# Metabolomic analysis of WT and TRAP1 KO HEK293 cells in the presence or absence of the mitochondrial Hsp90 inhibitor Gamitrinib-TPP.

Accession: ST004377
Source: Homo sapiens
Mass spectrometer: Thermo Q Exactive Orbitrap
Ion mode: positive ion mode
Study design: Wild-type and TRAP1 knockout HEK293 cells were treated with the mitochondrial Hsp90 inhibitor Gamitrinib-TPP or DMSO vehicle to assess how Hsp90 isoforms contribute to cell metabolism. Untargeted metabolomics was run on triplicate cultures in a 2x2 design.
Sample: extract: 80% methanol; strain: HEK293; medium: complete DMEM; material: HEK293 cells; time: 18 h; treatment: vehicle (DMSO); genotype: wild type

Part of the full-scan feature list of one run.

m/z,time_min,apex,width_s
216.033,10.06,1.4e5,8
140.068,10.06,9.3e4,11
236.113,10.06,7.1e4,34
258.043,10.06,7.0e4,6
255.093,10.06,6.6e4,10
335.095,10.06,5.8e4,12
277.075,10.06,5.6e4,6
79.990,10.06,4.4e4,20
233.999,10.06,4.3e4,7
365.068,10.06,2.4e4,10
329.091,10.08,1.7e5,8
212.017,10.08,7.1e4,11
307.098,10.08,5.5e4,10
329.082,10.08,2.5e4,7
133.068,10.10,1.5e5,19
192.014,10.10,1.3e5,13
113.071,10.10,5.6e4,20
460.161,10.10,2.8e4,6
334.121,10.12,1.4e5,17
344.134,10.12,1.4e5,13
247.129,10.12,5.3e4,10
84.056,10.12,2.3e4,17
271.071,10.12,2.2e4,8
263.159,10.14,9.5e4,13
126.091,10.14,8.4e4,34
343.087,10.14,6.8e4,12
544.153,10.14,5.8e4,5
569.248,10.14,2.3e4,6
343.164,10.16,2.2e5,19
547.267,10.16,2.1e5,10
171.036,10.16,1.9e5,18
411.161,10.16,1.8e5,11
389.179,10.16,1.5e5,12
156.063,10.16,9.5e4,25
127.087,10.16,7.6e4,23
286.125,10.16,6.6e4,6
675.222,10.16,3.1e4,10
296.066,10.18,2.4e5,11
438.179,10.18,1.9e5,11
152.022,10.18,1.5e5,17
